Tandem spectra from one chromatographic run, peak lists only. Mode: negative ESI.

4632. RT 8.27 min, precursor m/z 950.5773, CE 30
strong (>30%): 950.576
medium (5-30%): 699.869

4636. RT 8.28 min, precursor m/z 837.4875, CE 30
strong (>30%): 837.485
medium (5-30%): 801.630
weak (<5%): 538.678

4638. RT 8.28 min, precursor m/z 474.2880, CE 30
strong (>30%): 474.288

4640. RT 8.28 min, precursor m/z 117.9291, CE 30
strong (>30%): 100.924

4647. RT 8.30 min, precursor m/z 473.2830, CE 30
strong (>30%): 473.283
weak (<5%): 267.117

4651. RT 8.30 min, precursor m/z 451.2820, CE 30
strong (>30%): 283.265

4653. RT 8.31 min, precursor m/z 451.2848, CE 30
strong (>30%): 283.265
medium (5-30%): 344.450

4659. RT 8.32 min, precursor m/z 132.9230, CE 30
strong (>30%): 100.932

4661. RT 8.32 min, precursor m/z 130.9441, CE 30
strong (>30%): 100.934

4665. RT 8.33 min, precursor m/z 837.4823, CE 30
strong (>30%): 837.485
weak (<5%): 801.626

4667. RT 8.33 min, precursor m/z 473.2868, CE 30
strong (>30%): 473.284
medium (5-30%): 149.097

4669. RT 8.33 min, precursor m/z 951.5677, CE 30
strong (>30%): 951.568

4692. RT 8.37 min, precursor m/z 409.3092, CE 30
strong (>30%): 409.312

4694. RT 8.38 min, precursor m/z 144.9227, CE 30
strong (>30%): 100.933

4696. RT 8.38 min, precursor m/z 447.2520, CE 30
strong (>30%): 279.234

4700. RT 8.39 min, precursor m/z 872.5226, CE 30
strong (>30%): 100.932 130.945

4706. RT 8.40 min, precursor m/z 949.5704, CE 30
strong (>30%): 777.108

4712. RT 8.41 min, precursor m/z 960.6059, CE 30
strong (>30%): 277.219 278.221 379.129 380.133 397.134 654.371
medium (5-30%): 398.737

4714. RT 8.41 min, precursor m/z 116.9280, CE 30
strong (>30%): 100.925

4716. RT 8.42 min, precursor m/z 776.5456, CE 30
strong (>30%): 740.568

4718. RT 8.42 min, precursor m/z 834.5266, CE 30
strong (>30%): 834.523
medium (5-30%): 241.010

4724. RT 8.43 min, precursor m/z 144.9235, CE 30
strong (>30%): 100.933

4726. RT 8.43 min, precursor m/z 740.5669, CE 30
strong (>30%): 444.230 560.512 740.573

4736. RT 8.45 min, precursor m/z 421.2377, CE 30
strong (>30%): 185.022

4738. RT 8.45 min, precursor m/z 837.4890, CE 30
strong (>30%): 837.485

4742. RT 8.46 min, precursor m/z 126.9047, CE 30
strong (>30%): 126.905

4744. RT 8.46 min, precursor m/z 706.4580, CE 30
strong (>30%): 277.219

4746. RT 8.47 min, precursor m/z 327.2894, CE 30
strong (>30%): 281.285

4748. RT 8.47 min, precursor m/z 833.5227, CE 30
strong (>30%): 833.523
medium (5-30%): 553.275

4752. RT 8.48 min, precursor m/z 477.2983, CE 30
strong (>30%): 309.280

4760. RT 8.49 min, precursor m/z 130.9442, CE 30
strong (>30%): 100.933

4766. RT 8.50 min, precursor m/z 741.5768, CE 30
strong (>30%): 561.510

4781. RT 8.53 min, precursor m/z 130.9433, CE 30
strong (>30%): 100.931

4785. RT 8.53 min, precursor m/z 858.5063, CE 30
strong (>30%): 116.927

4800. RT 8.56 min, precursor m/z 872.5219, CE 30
strong (>30%): 100.934 130.944
weak (<5%): 802.778

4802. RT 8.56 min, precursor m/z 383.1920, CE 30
strong (>30%): 116.929

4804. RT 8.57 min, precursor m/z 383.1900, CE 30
strong (>30%): 100.933 116.928
medium (5-30%): 308.060

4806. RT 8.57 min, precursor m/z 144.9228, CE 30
strong (>30%): 100.934

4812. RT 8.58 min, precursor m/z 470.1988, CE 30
strong (>30%): 381.211 386.218

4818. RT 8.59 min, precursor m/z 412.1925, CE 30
strong (>30%): 283.265

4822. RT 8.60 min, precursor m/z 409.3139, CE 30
strong (>30%): 409.312

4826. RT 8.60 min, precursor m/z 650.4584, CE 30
strong (>30%): 366.187 650.457

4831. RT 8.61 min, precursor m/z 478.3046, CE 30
strong (>30%): 310.284

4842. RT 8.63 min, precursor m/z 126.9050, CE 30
strong (>30%): 126.905

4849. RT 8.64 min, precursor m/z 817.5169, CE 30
strong (>30%): 817.513

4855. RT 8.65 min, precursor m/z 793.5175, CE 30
strong (>30%): 793.515

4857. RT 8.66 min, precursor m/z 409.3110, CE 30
strong (>30%): 409.313

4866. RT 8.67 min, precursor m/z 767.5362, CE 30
strong (>30%): 767.536

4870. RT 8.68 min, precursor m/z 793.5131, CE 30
strong (>30%): 793.516

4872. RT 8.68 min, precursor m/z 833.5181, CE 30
strong (>30%): 833.514
medium (5-30%): 406.871

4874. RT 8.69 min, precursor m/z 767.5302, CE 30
strong (>30%): 767.532
medium (5-30%): 255.976

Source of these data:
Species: Ipomoea batatas
Mass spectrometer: Shimadzu LCMS-9030
Preparation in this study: Leaves ground in liquid nitrogen, extracted with 80% ice-cold methanol, sonicated, centrifuged, filtered (0.22 µm). Reversed-phase C18 UHPLC, Shimadzu LCMS-9030 qTOF, negative mode.
This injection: extract: 80% methanol; material: leaves; method: reversed-phase C18, negative mode, Shimadzu LCMS-9030 qTOF; strain: Atacama; sample source: leaves Biological Replication
Dataset: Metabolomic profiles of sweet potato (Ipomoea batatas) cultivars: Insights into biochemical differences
